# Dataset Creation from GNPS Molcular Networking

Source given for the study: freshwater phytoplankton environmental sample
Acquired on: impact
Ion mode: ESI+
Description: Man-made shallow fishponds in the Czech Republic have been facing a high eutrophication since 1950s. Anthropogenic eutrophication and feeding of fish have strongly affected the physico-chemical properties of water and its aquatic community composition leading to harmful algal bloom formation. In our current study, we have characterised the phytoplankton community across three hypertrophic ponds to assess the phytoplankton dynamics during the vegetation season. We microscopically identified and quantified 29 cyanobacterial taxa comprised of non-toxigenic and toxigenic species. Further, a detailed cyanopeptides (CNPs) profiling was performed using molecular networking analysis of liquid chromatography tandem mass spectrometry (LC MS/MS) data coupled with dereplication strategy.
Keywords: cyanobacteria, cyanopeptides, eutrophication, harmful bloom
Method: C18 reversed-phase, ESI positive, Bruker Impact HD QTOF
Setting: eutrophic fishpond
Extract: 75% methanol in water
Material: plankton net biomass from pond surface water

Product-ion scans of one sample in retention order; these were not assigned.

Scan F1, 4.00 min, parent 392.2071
up to 5%: m/z 138.0542 172.0975 288.1271 306.1398 334.1326 392.2024
5 to 20%: m/z 205.0905 287.1245 305.1361 333.1306
over 50%: m/z 204.0881

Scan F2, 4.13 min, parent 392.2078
up to 5%: m/z 172.0964 288.1279 306.1372 334.1331 392.2054
5 to 20%: m/z 205.0909 287.1254 305.1359 333.1306
over 50%: m/z 204.0881

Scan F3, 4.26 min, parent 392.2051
up to 5%: m/z 138.0542 172.0976 288.1275 306.1374 334.1324 392.2095
5 to 20%: m/z 205.0905 287.1255 305.1357 333.1298
over 50%: m/z 204.0879

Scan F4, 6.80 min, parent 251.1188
up to 5%: m/z 138.0490
5 to 20%: m/z 105.0695 192.1389 251.1152
over 50%: m/z 137.0458

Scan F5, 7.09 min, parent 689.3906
up to 5%: m/z 221.1658 291.1820 309.1933 314.1385 579.3204 598.3410 621.3394 641.3577
5 to 20%: m/z 140.1066 597.3331 640.3544 659.3651
20 to 50%: m/z 266.1861 639.3492 658.3638 689.3842
over 50%: m/z 657.3613

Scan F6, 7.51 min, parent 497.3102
up to 5%: m/z 481.3019
5 to 20%: m/z 266.1867 339.1903 438.2772
20 to 50%: m/z 140.1074 480.3003
over 50%: m/z 437.2760 479.2977 497.3088

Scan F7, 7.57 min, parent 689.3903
up to 5%: m/z 100.0752 142.0964 221.1668 267.1880 286.1433 291.1813 308.2076 309.1924 314.1378 579.3206 598.3275 621.3427 641.3580
5 to 20%: m/z 140.1066 597.3277 640.3544 659.3675 689.3867
20 to 50%: m/z 266.1863 639.3502 658.3637
over 50%: m/z 657.3607

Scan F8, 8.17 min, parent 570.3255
5 to 20%: m/z 139.0970 140.1060 229.1547 382.2110 479.2927 568.3064
over 50%: m/z 570.3232

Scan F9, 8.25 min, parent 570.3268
up to 5%: m/z 479.2961
5 to 20%: m/z 139.0976 140.1066 382.2077
over 50%: m/z 570.3248

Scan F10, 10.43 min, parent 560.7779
up to 5%: m/z 129.1029 406.2167 465.2454
5 to 20%: m/z 185.1285 215.1398 247.1076 265.1196 358.1799 358.6812 400.7244 405.7156 414.7220 479.2445 479.7426 482.2589 487.2630 532.2611 546.7789 547.2773 560.7725
over 50%: m/z 136.0757 531.2552

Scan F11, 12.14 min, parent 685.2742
5 to 20%: m/z 130.0658 162.0553 264.1207 270.0867 279.0980 302.1130 303.1135 308.1119 320.1400 352.1003 397.1595 412.1404 419.2075 452.1821 453.1662 495.2256 584.1870 586.2061
20 to 50%: m/z 222.0917 307.1075 396.1552
over 50%: m/z 263.1182

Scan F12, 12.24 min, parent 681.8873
up to 5%: m/z 244.0974 270.0873 583.3225 601.3359
5 to 20%: m/z 136.0751 162.0547 279.0970 302.1134 303.1128 320.1391 352.1021 412.1376 419.2080 452.1818 453.1663 495.2222 584.1882 586.2053
20 to 50%: m/z 222.0916 307.1077
over 50%: m/z 263.1183 396.1549

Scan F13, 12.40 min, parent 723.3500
up to 5%: m/z 134.0965 138.0670 216.1013 295.1302 321.1432 344.1734 477.2076 488.2129 503.2271 532.2242 620.3195 650.3110 664.3112
5 to 20%: m/z 167.0924 299.1498 515.2250 531.2208 648.3150 649.3011 694.3133
20 to 50%: m/z 693.3085
over 50%: m/z 692.3038

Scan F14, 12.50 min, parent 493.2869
up to 5%: m/z 86.0963 104.1072 111.9856 184.0733 186.1686 215.0673 282.2271
5 to 20%: m/z 144.0115 155.1616 213.1604 214.0733 254.2311 281.2219 312.1390
20 to 50%: m/z 185.1653 253.2278
over 50%: m/z 154.1594 213.0696

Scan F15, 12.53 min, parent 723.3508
up to 5%: m/z 134.0966 138.0664 155.0934 216.1029 295.1283 321.1451 344.1723 488.2159 503.2250 532.2224 620.3191 650.3017 664.3157
5 to 20%: m/z 167.0937 299.1502 515.2249 531.2192 648.3135 649.3076 694.3091
20 to 50%: m/z 693.3073
over 50%: m/z 692.3041

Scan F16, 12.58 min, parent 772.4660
up to 5%: m/z 214.1622
5 to 20%: m/z 169.0972 185.1653 213.1603 280.1372 282.1817 326.2458 350.1716 448.2283 659.2916 660.2984 661.2930
20 to 50%: m/z 447.2223
over 50%: m/z 279.1338

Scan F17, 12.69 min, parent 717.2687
up to 5%: m/z 141.1129 266.1861 479.1926 640.3135
5 to 20%: m/z 138.0911 264.1716 306.1926 307.1937 308.2077 575.2619 577.2744 618.2906 620.3005 621.2997
20 to 50%: m/z 140.1070 617.2861 635.2950 636.2990 638.3113 639.3104
over 50%: m/z 619.2969 637.3088

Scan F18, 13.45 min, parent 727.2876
up to 5%: m/z 223.0955 452.1810 496.1801
5 to 20%: m/z 162.0551 264.1211 270.0884 279.0974 302.1136 303.1138 308.1097 320.1401 394.1148 397.1581 419.2063 454.1484 495.1773 495.2245 628.2167
20 to 50%: m/z 222.0913 307.1077 396.1565
over 50%: m/z 263.1182

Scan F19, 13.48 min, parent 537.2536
up to 5%: m/z 104.1073 112.1118 141.1372 154.0677 181.1337 221.0927 323.1172 434.1491 435.1903 437.2005 492.2412 494.2070 502.2180
5 to 20%: m/z 184.0735 351.1133 434.1843 436.2000 491.2439 501.2251 521.2379
20 to 50%: m/z 520.2418
over 50%: m/z 519.2394

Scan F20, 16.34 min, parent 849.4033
5 to 20%: m/z 134.0634 134.0962 281.1639 310.1616 379.2807 401.2580 406.2133 443.2802 461.2917 470.2113 597.3113 688.4389 753.4357 771.4476
20 to 50%: m/z 162.0911 190.0863 687.4356 752.4342 770.4485
over 50%: m/z 309.1596 751.4336 769.4451

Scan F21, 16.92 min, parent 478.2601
up to 5%: m/z 105.1115 125.0005 137.0466 384.1255 460.2479
5 to 20%: m/z 185.0772 383.1224 478.2579
over 50%: m/z 104.1068 184.0736

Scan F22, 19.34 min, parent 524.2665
5 to 20%: m/z 104.1066 226.1985 258.2783 277.1798 508.3294
20 to 50%: m/z 184.0729 236.1493
over 50%: m/z 225.1960

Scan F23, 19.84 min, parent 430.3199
up to 5%: m/z 136.0619 236.1487
5 to 20%: m/z 137.0455
over 50%: m/z 430.3164

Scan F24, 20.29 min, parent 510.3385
up to 5%: m/z 105.1106 125.0000 144.1014 237.1530 475.3251 494.3379 508.3060
5 to 20%: m/z 104.1067 185.0772 474.3225
20 to 50%: m/z 236.1494 493.3361
over 50%: m/z 184.0737 492.3325

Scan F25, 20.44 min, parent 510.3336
up to 5%: m/z 105.1100 125.0014 144.1021 185.0773 258.1114 475.3237 479.3484 494.3421 508.3177 510.3261
5 to 20%: m/z 237.1527 474.3216
20 to 50%: m/z 104.1069 236.1493 493.3354
over 50%: m/z 184.0735 492.3315

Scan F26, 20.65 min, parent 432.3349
up to 5%: m/z 116.0704 119.0866 184.0751 416.2777
5 to 20%: m/z 415.2707
20 to 50%: m/z 137.0459
over 50%: m/z 432.3318

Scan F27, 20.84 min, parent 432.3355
up to 5%: m/z 95.0855 100.1113 104.1067 105.0695 119.0863 121.1011 132.1010 136.0622 138.0488 141.1264 144.1027 236.1481 271.2248 415.2695 430.3541
20 to 50%: m/z 137.0455
over 50%: m/z 432.3319

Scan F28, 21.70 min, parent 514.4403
up to 5%: m/z 104.1065 144.1021 232.1454 237.1524 349.3582 477.3467 479.3581 495.3527
5 to 20%: m/z 99.0915 184.0739 478.3530 494.3458 498.3690 512.3583 514.4371
20 to 50%: m/z 236.1497 497.3665
over 50%: m/z 496.3633

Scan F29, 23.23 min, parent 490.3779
up to 5%: m/z 105.1101 125.0004 132.1017 133.1007 144.1022 146.9826 178.1081 185.0766 258.1104 270.1837 271.1873 309.2426 431.2167 474.2973
20 to 50%: m/z 476.3375 488.3934 490.3748
over 50%: m/z 104.1069 184.0734 236.1494

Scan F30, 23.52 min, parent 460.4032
up to 5%: m/z 238.1552 398.2657 408.2923 409.2893 416.2787 426.3005 427.3000 442.3412
5 to 20%: m/z 144.1020 237.1524 440.3387 441.3403
over 50%: m/z 236.1491 458.3477 460.4001

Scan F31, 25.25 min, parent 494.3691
up to 5%: m/z 86.0979 105.1096 137.0470 185.0768 223.0632 237.0804 277.2161 327.2896 341.0167 359.0287 411.3634 412.3661 450.3524 478.3347
5 to 20%: m/z 124.9995 449.3512
20 to 50%: m/z 184.0737 494.3618
over 50%: m/z 104.1069

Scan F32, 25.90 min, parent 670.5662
up to 5%: m/z 371.1603 415.1503 497.2177 525.2491 539.2650 540.2731 567.2609 569.2406 579.2240 580.2311 586.2715 593.2407 612.2543 627.2828 640.2507 653.2583
5 to 20%: m/z 583.2560 611.2503 639.2462 670.5621
20 to 50%: m/z 585.2663
over 50%: m/z 584.2642

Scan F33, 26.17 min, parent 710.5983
up to 5%: m/z 313.2765 692.5499 693.3615
5 to 20%: m/z 184.0734 351.2878 381.2989
over 50%: m/z 710.5948

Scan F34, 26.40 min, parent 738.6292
up to 5%: m/z 285.2437 353.3008 718.5615
5 to 20%: m/z 184.0738
over 50%: m/z 738.6265

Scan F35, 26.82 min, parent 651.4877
up to 5%: m/z 89.0601 117.0913 145.1228 155.1066 177.1119 184.0733 479.2465 507.2747 534.2662 551.2657 561.2520 562.2587 568.2922 594.2818 622.2764 635.2837
5 to 20%: m/z 133.0865 565.2808 593.2781 621.2709
20 to 50%: m/z 567.2928
over 50%: m/z 566.2899

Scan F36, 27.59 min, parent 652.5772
up to 5%: m/z 465.2343 561.2509
5 to 20%: m/z 102.1276 219.1747 275.2002 313.2751 418.3206 446.3491 474.3802 480.2524 536.2787 566.2932 567.2985 587.4678 593.2816 595.2878 622.2766
20 to 50%: m/z 535.2721 580.2650 621.2712
over 50%: m/z 579.2618 594.2854

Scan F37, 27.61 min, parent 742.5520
up to 5%: m/z 124.9997 285.2436 335.2589 472.3657 656.5489 684.5677 742.5427
5 to 20%: m/z 185.0768 682.5619 683.5679
over 50%: m/z 184.0737

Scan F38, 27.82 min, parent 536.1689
5 to 20%: m/z 133.0856 151.1123 221.0845 223.0631 239.0963 264.2686 282.0507 283.0497 301.0596 326.9651 341.0188 344.9768 359.0283 416.0399 417.0327
20 to 50%: m/z 147.0656 149.0451 167.0555 300.0615 415.0383
over 50%: m/z 281.0517 299.0619

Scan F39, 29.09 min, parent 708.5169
up to 5%: m/z 439.2032 553.3366 665.4601
5 to 20%: m/z 496.2705 609.3988
20 to 50%: m/z 495.2663 552.3329 608.3958 663.4554 664.4591
over 50%: m/z 551.3297 607.3928

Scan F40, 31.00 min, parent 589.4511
up to 5%: m/z 124.0078 221.1910 353.2561 554.4244
5 to 20%: m/z 193.0133 236.2378 320.1581 334.2414 337.1656 352.2539 572.4375
over 50%: m/z 319.1547

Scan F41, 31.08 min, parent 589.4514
up to 5%: m/z 95.0860 124.0079 221.1893 236.2383 321.1617 338.1673 505.2312 554.4285
5 to 20%: m/z 193.0138 320.1577 334.2418 337.1649 352.2520 572.4345
over 50%: m/z 319.1541

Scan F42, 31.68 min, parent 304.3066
5 to 20%: m/z 213.2402
over 50%: m/z 91.0540 212.2370

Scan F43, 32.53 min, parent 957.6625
5 to 20%: m/z 534.2629 595.2843 871.5746 872.5765
20 to 50%: m/z 592.2669 594.2802
over 50%: m/z 533.2537 593.2756
